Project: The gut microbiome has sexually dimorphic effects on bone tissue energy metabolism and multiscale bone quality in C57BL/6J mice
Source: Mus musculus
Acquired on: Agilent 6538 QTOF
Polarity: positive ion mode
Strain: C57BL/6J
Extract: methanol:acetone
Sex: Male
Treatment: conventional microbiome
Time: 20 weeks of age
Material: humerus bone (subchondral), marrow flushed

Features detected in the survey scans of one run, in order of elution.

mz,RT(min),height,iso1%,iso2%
832.501,5.29,3.4e3,-,-
124.388,5.29,3.3e3,-,-
124.419,5.29,2.8e3,-,-
176.007,5.31,8.4e3,-,-
178.006,5.31,7.0e3,-,-
154.021,5.31,6.3e3,-,-
840.560,5.31,3.8e3,-,-
124.365,5.31,3.3e3,-,-
381.243,5.34,7.1e3,-,-
365.273,5.34,6.7e3,-,-
604.275,5.34,3.2e3,-,-
786.514,5.34,2.7e3,-,-
343.287,5.36,5.6e3,-,-
893.463,5.36,4.4e3,-,-
566.218,5.36,3.5e3,-,-
811.522,5.36,3.4e3,-,-
299.121,5.36,3.4e3,-,-
790.547,5.38,6.1e3,-,-
196.070,5.38,4.2e3,-,-
194.112,5.40,8.7e3,-,-
128.140,5.40,2.9e3,-,-
298.040,5.43,5.2e3,-,-
182.052,5.50,3.8e3,-,-
124.392,5.50,3.3e3,-,-
177.019,5.52,8.9e3,-,-
124.280,5.54,4.5e3,-,-
486.287,5.54,3.6e3,-,-
180.095,5.56,9.0e3,-,-
359.084,5.56,6.8e3,-,-
159.003,5.56,5.6e3,-,-
462.294,5.56,5.1e3,-,-
371.038,5.56,4.1e3,-,-
597.226,5.56,3.7e3,-,-
124.326,5.56,3.5e3,-,-
169.055,5.59,6.6e3,-,-
147.075,5.61,7.6e3,-,-
480.239,5.61,7.3e3,-,-
147.087,5.61,7.1e3,-,-
361.269,5.61,5.4e3,-,-
564.242,5.61,4.9e3,-,-
530.319,5.63,6.3e3,-,-
126.089,5.63,5.7e3,-,-
529.302,5.63,5.3e3,-,-
261.178,5.65,6.2e3,-,-
308.114,5.68,3.4e3,-,-
112.050,5.70,4.4e3,-,-
121.086,5.70,3.5e3,-,-
500.267,5.72,8.5e3,-,-
118.407,5.72,6.2e3,-,-
118.487,5.72,4.6e3,-,-
132.099,5.75,8.5e3,-,-
240.095,5.75,8.2e3,-,-
273.115,5.75,5.0e3,-,-
213.154,5.75,4.7e3,-,-
933.532,5.75,3.2e3,-,-
452.269,5.77,3.1e3,-,-
907.521,5.77,2.4e3,-,-
887.553,5.79,4.4e3,-,-
124.241,5.79,3.7e3,-,-
931.515,5.79,3.7e3,-,-
449.146,5.81,3.7e3,-,-
471.122,5.81,3.6e3,-,-
120.907,5.84,7.5e3,-,-
502.253,5.84,7.5e3,-,-
491.786,5.84,7.3e3,-,-
206.020,5.84,4.0e3,-,-
124.299,5.84,3.3e3,-,-
124.260,5.84,3.3e3,-,-
885.539,5.84,3.0e3,-,-
495.123,5.86,9.1e3,-,-
124.342,5.86,2.6e3,-,-
452.158,5.88,9.1e3,-,-
113.935,5.88,4.7e3,-,-
148.110,5.88,4.5e3,-,-
122.903,5.88,4.1e3,-,-
124.330,5.88,2.5e3,-,-
876.541,5.90,7.5e3,-,-
122.068,5.90,4.2e3,-,-
489.113,5.90,3.8e3,-,-
474.139,5.93,7.3e3,-,-
288.032,5.93,4.5e3,-,-
440.308,5.93,4.3e3,-,-
872.543,5.99,6.9e3,-,-
886.502,6.02,9.0e3,-,-
383.161,6.02,8.8e3,-,-
357.241,6.02,8.1e3,-,-
835.524,6.02,6.7e3,-,-
913.514,6.02,6.4e3,-,-
814.556,6.04,7.3e3,-,-
763.587,6.13,7.8e3,-,-
860.525,6.15,5.3e3,-,-
838.542,6.20,6.5e3,-,-
742.562,6.20,6.4e3,-,-
774.553,6.22,4.4e3,-,-
840.561,6.22,2.9e3,-,-
592.256,6.24,3.8e3,-,-
812.533,6.24,3.7e3,-,-
348.130,6.27,9.0e3,-,-
546.279,6.27,6.9e3,-,-
174.143,6.27,5.0e3,-,-
